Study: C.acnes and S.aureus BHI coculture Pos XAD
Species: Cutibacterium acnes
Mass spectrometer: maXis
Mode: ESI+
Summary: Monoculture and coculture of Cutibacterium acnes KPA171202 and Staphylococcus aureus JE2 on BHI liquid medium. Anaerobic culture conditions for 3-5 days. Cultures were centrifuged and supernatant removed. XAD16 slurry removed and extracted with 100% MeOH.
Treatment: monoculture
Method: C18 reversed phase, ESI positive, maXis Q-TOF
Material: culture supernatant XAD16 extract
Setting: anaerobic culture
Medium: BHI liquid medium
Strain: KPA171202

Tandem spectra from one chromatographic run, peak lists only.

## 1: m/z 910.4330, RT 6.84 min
m/z,Abund
133.085,2
177.114,2
183.145,2
215.134,2
217.127,2
229.154,6
230.111,4
244.129,6
245.112,3
286.170,2
383.231,4
384.230,4
428.212,2
583.331,2
649.330,4
797.353,8
798.359,3
910.432,100

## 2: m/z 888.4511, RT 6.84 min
m/z,Abund
155.081,8
177.111,4
229.153,71
230.112,7
230.155,9
244.129,5
245.115,5
274.091,13
286.174,26
337.221,8
340.161,5
344.182,9
359.158,38
360.158,8
365.219,6
383.228,100
384.234,20
506.229,5

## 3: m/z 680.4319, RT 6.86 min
m/z,Abund
101.058,13
129.091,14
131.088,18
133.085,100
147.101,22
153.100,12
173.116,14
177.111,78
180.106,16
187.112,14
191.127,33
195.113,11
209.127,12
221.136,31
230.115,33
235.155,17
244.130,13
353.227,16

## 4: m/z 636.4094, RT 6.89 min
m/z,Abund
103.074,11
129.090,15
131.088,14
133.085,100
146.092,12
147.102,14
153.099,11
175.114,13
177.111,92
178.114,15
180.106,11
191.127,38
195.110,12
202.117,14
221.135,18
229.151,12
233.127,15
479.279,12

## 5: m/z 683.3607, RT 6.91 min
m/z,Abund
133.059,3
133.085,11
147.101,3
177.111,6
191.127,3
197.127,3
213.085,12
229.152,4
230.112,100
231.116,9
242.102,2
244.127,3
326.209,3
327.187,3
329.181,3
355.184,11
356.184,2

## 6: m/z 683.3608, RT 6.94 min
m/z,Abund
133.059,3
133.085,3
213.087,12
229.154,2
230.112,100
231.116,11
327.190,4
329.179,2
355.185,8
356.186,2

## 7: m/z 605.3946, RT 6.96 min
m/z,Abund
129.090,12
131.087,9
133.085,100
146.093,10
147.102,17
153.101,10
173.113,9
177.112,60
178.113,10
191.127,25
197.125,10
199.093,11
221.137,14
229.153,12
230.112,12
235.153,12
239.138,10
243.119,9

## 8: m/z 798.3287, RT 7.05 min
m/z,Abund
129.091,3
133.085,11
147.103,4
177.111,11
191.125,3
215.143,4
229.154,9
372.150,5
441.171,4
459.183,55
460.187,16
461.191,4
528.208,4
556.203,5
574.216,13
711.306,7
780.315,4
798.330,100

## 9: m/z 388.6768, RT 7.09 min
m/z,Abund
119.048,5
129.066,5
136.075,63
137.080,6
141.064,8
159.077,19
185.092,9
187.071,7
197.127,87
198.133,8
203.102,100
204.100,8
207.110,6
225.124,22
227.119,5
229.119,7
233.130,8
340.148,11

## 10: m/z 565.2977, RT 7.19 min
m/z,Abund
133.061,6
133.086,19
177.111,15
193.096,60
194.101,9
213.086,17
221.092,34
226.118,30
227.122,5
229.156,8
230.113,100
231.116,10
243.131,5
318.146,7
339.199,12
446.204,15
468.246,26
559.289,10

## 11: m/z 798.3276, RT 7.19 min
m/z,Abund
133.085,25
147.100,10
177.112,15
191.126,7
203.104,5
229.157,9
230.111,13
235.151,5
244.126,8
245.112,5
247.085,12
372.154,8
459.185,57
460.186,17
556.201,5
574.210,11
711.295,6
798.330,100

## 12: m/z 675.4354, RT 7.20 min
m/z,Abund
103.074,12
129.090,19
131.073,12
131.087,16
133.085,100
138.097,13
147.101,48
151.087,11
173.113,13
177.110,89
187.113,24
191.126,50
205.144,14
221.137,19
235.148,17
244.128,14
247.085,13
326.205,12

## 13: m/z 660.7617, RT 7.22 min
m/z,Abund
101.061,14
129.091,30
131.089,24
133.085,100
136.074,16
147.100,27
153.101,17
173.095,15
173.112,14
177.111,94
191.127,40
203.101,67
205.143,19
221.136,22
229.154,19
230.109,13
235.150,14
245.116,16

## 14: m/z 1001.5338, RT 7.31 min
m/z,Abund
136.076,10
155.079,6
215.135,4
217.133,5
229.153,33
230.157,4
244.129,5
245.121,7
286.173,7
360.185,5
375.190,6
383.228,100
384.231,22
399.195,5
472.243,10
619.312,4
627.349,22
628.352,5

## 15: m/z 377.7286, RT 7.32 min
m/z,Abund
130.052,16
147.075,22
161.130,6
169.130,6
174.126,51
175.132,21
188.143,48
189.142,9
195.136,6
227.103,23
244.126,30
287.211,100
288.212,18
315.204,78
316.207,12
329.127,8
357.277,12
358.283,12

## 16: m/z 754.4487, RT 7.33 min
m/z,Abund
133.085,4
147.077,6
169.132,6
174.127,7
188.143,5
191.127,4
227.101,4
229.151,5
244.128,100
245.128,10
287.211,25
288.215,6
315.205,56
316.207,10
412.258,13
440.250,12
473.273,5
511.326,13

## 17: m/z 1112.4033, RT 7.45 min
m/z,Abund
229.149,7
244.132,6
326.204,3
336.141,3
342.179,3
344.187,7
364.143,4
376.185,4
386.125,100
387.127,28
388.131,5
404.140,3
440.249,3
488.254,3
580.269,5
583.323,5
827.433,5
829.446,4

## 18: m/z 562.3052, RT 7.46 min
m/z,Abund
120.079,40
133.084,36
170.118,26
199.105,55
217.134,85
227.101,100
229.117,40
229.154,39
245.128,67
295.162,84
296.168,21
342.177,28
344.177,78
358.208,41
392.217,56
427.273,26
455.265,30
486.274,28

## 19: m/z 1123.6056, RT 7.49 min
m/z,Abund
227.101,10
295.164,63
342.179,10
344.179,70
392.217,64
393.220,10
454.227,19
455.267,12
472.239,34
511.289,31
539.288,100
540.287,38
583.322,45
584.330,19
652.370,87
653.373,37
780.427,28
781.437,15

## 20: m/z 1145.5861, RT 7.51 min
m/z,Abund
120.077,3
229.147,11
245.116,5
284.154,4
326.204,5
342.189,3
344.182,14
358.177,3
414.197,4
511.283,4
539.286,4
540.291,4
555.237,4
583.318,5
654.376,4
775.364,5
1046.503,5
1145.590,100

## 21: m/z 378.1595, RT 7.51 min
m/z,Abund
123.044,2
130.064,100
131.069,9
183.113,2
195.151,3
217.087,3
220.089,2
245.105,12
247.081,3
247.148,3
292.160,2
334.103,2
334.142,2
346.133,6
347.141,36
348.147,9

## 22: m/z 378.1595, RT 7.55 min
m/z,Abund
115.040,2
120.082,3
121.081,3
130.062,13
156.079,3
194.062,2
217.088,3
228.114,2
229.103,4
235.104,2
245.106,4
286.088,2
346.132,19
347.041,2
347.141,100
348.143,27
349.153,4
378.160,3

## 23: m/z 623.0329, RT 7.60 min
m/z,Abund
289.944,8
290.929,5
311.946,5
331.953,11
351.957,6
391.974,5
393.971,20
413.975,13
415.972,14
455.987,13
457.981,5
475.992,16
477.989,33
478.987,5
540.005,90
541.013,11
558.018,26
623.033,100

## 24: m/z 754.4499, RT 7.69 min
m/z,Abund
147.078,8
169.133,9
174.128,11
188.144,9
227.101,6
229.155,10
244.128,100
245.131,11
287.210,36
288.216,10
315.205,78
316.211,13
412.258,21
413.259,5
437.193,7
440.248,17
511.327,16
512.329,6

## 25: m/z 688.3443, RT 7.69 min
m/z,Abund
116.071,6
133.084,8
183.148,48
184.148,5
211.143,50
212.148,7
215.141,8
229.157,24
230.156,8
245.110,9
268.072,21
279.085,4
326.207,19
335.149,100
336.150,25
363.141,54
364.147,11
460.202,12

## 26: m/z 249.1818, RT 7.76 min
m/z,Abund
103.052,10
120.083,5
124.081,8
130.066,100
131.066,11
146.050,4
163.094,4
190.091,4
193.089,5
194.123,5
220.073,5
231.182,4
249.183,4

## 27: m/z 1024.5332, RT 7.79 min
m/z,Abund
245.111,73
295.165,91
314.186,28
355.163,42
356.150,17
373.174,25
392.217,98
393.216,24
455.257,20
511.293,45
539.285,100
540.288,43
583.321,65
584.330,26
652.374,100
653.373,46
780.424,34
781.430,25

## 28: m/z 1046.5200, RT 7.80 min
m/z,Abund
203.110,8
226.125,5
227.101,6
229.154,13
244.132,4
245.113,19
261.125,4
314.187,5
326.196,5
357.153,4
417.207,5
489.252,4
530.245,11
539.275,5
540.292,7
549.209,5
827.414,6
1046.518,100

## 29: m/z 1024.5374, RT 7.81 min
m/z,Abund
209.090,12
245.113,66
295.164,86
314.187,18
355.159,23
373.171,18
392.216,88
393.220,17
455.264,20
486.264,14
511.288,37
512.288,11
539.286,100
540.285,32
583.323,61
584.329,12
652.370,50
780.433,14

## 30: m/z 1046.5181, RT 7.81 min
m/z,Abund
169.134,3
215.133,5
229.151,8
244.123,4
245.111,20
246.107,3
247.116,4
263.138,5
314.162,5
341.182,4
344.178,5
373.168,5
411.160,3
437.180,4
534.221,4
540.296,3
583.322,7
1046.520,100
